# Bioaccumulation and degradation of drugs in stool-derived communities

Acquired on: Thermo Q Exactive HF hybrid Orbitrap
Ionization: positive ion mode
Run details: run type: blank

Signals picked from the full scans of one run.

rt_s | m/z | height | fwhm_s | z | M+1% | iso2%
77 | 167.1179 | 6.9e4 | 9 | - | - | -
77 | 159.0305 | 6.8e4 | 2 | - | - | -
77 | 199.1442 | 5.8e4 | 7 | - | - | -
77 | 218.0111 | 5.6e4 | 4 | - | - | -
77 | 112.1123 | 4.9e4 | 8 | - | - | -
77 | 100.0396 | 4.8e4 | 5 | - | - | -
77 | 185.1148 | 1.2e5 | 40 | - | - | -
77 | 183.0316 | 1.1e5 | 4 | - | - | -
77 | 181.1224 | 5.3e4 | 5 | - | - | -
78 | 183.1573 | 5.7e4 | 3 | - | - | -
78 | 223.0536 | 1.3e5 | 6 | - | - | -
78 | 214.0341 | 9.9e4 | 7 | - | - | -
78 | 182.9412 | 9.7e4 | 7 | - | - | -
78 | 267.1721 | 8.2e4 | 25 | - | - | -
78 | 254.1401 | 6.6e4 | 5 | - | - | -
78 | 308.8578 | 6.5e4 | 7 | - | - | -
78 | 310.8553 | 5.6e4 | 2 | - | - | -
78 | 318.9078 | 4.0e4 | 2 | - | - | -
78 | 139.0502 | 1.3e5 | 12 | - | - | -
78 | 225.0152 | 5.4e4 | 7 | - | - | -
78 | 190.1225 | 5.0e4 | 6 | - | - | -
79 | 77.0394 | 1.1e5 | 6 | - | - | -
79 | 197.1674 | 9.3e4 | 7 | - | - | -
79 | 190.9783 | 6.5e4 | 5 | - | - | -
79 | 242.0224 | 5.5e4 | 8 | - | - | -
79 | 357.8770 | 5.2e4 | 5 | - | - | -
79 | 117.0742 | 7.7e4 | 23 | - | - | -
79 | 139.0866 | 7.7e4 | 12 | - | - | -
79 | 158.0964 | 5.8e4 | 5 | - | - | -
79 | 181.1334 | 5.4e4 | 6 | - | - | -
79 | 102.1091 | 4.7e4 | 6 | - | - | -
79 | 173.9600 | 4.1e4 | 2 | - | - | -
80 | 182.9948 | 1.5e5 | 10 | - | - | -
80 | 140.0707 | 8.0e4 | 9 | - | - | -
80 | 111.9847 | 5.9e4 | 7 | - | - | -
80 | 351.2352 | 5.7e4 | 5 | - | - | -
80 | 208.1909 | 5.5e4 | 9 | - | - | -
80 | 190.0976 | 4.1e4 | 3 | - | - | -
80 | 125.0844 | 9.8e4 | 20 | - | - | -
80 | 132.1078 | 9.0e4 | 4 | - | - | -
80 | 159.1210 | 8.2e4 | 31 | - | - | -
80 | 109.1015 | 6.7e4 | 10 | - | - | -
80 | 103.0545 | 6.2e4 | 9 | - | - | -
80 | 196.0168 | 6.2e4 | 5 | - | - | -
80 | 219.1574 | 6.1e4 | 12 | - | - | -
80 | 130.0653 | 5.6e4 | 5 | - | - | -
80 | 99.0808 | 5.1e4 | 5 | - | - | -
80 | 155.9855 | 4.8e4 | 5 | - | - | -
80 | 170.1540 | 5.7e5 | 7 | 1 | 13 | -
80 | 153.1023 | 6.0e4 | 5 | - | - | -
80 | 215.1180 | 6.0e4 | 10 | - | - | -
80 | 172.0969 | 5.9e4 | 4 | - | - | -
81 | 288.1959 | 4.9e5 | 8 | 1 | 20 | -
81 | 153.1274 | 1.7e5 | 7 | - | - | -
81 | 214.1019 | 1.6e5 | 5 | - | - | -
81 | 197.1674 | 9.1e4 | 3 | - | - | -
81 | 168.9196 | 7.4e4 | 4 | - | - | -
81 | 168.1383 | 6.1e4 | 6 | - | - | -
81 | 207.1592 | 5.8e4 | 8 | - | - | -
81 | 198.1335 | 4.1e4 | 5 | - | - | -
81 | 196.1185 | 1.2e5 | 28 | - | - | -
81 | 214.0306 | 1.0e5 | 20 | - | - | -
81 | 179.1430 | 1.0e5 | 5 | - | - | -
81 | 201.9758 | 7.3e4 | 12 | - | - | -
81 | 197.0646 | 5.9e4 | 5 | - | - | -
81 | 194.1176 | 5.4e4 | 6 | - | - | -
82 | 144.1384 | 1.4e5 | 20 | - | - | -
82 | 193.9593 | 1.1e5 | 17 | - | - | -
82 | 199.0803 | 8.2e4 | 7 | - | - | -
82 | 243.0175 | 6.5e4 | 5 | - | - | -
82 | 182.9988 | 5.8e4 | 14 | - | - | -
82 | 127.0503 | 4.9e4 | 5 | - | - | -
82 | 430.4088 | 4.7e4 | 4 | - | - | -
82 | 99.0140 | 9.7e4 | 11 | - | - | -
82 | 137.0710 | 7.6e4 | 50 | - | - | -
82 | 380.3371 | 6.5e4 | 27 | - | - | -
82 | 218.2114 | 6.3e4 | 12 | - | - | -
82 | 189.1486 | 6.3e4 | 3 | - | - | -
82 | 280.1624 | 6.2e4 | 13 | - | - | -
82 | 424.3629 | 6.1e4 | 5 | - | - | -
83 | 232.9889 | 7.3e4 | 14 | - | - | -
83 | 175.0826 | 6.1e4 | 2 | - | - | -
83 | 112.0953 | 5.3e4 | 3 | - | - | -
83 | 168.1231 | 1.0e5 | 56 | - | - | -
83 | 124.0799 | 7.5e4 | 8 | - | - | -
83 | 69.0453 | 6.2e4 | 14 | - | - | -
83 | 132.1308 | 5.9e4 | 3 | - | - | -
83 | 196.1560 | 5.7e4 | 3 | - | - | -
83 | 188.1070 | 5.2e4 | 5 | - | - | -
83 | 251.1278 | 6.5e4 | 14 | - | - | -
83 | 212.1492 | 6.4e4 | 3 | - | - | -
83 | 158.9724 | 6.1e4 | 6 | - | - | -
83 | 112.0396 | 4.9e4 | 5 | - | - | -
84 | 191.9622 | 3.6e5 | 34 | - | - | -
84 | 310.2225 | 4.9e4 | 4 | - | - | -
84 | 214.0802 | 2.0e5 | 11 | - | - | -
84 | 282.2065 | 9.4e4 | 7 | - | - | -
84 | 189.1234 | 7.9e4 | 18 | - | - | -
84 | 173.1284 | 6.4e4 | 7 | - | - | -
84 | 196.1524 | 6.2e4 | 9 | - | - | -
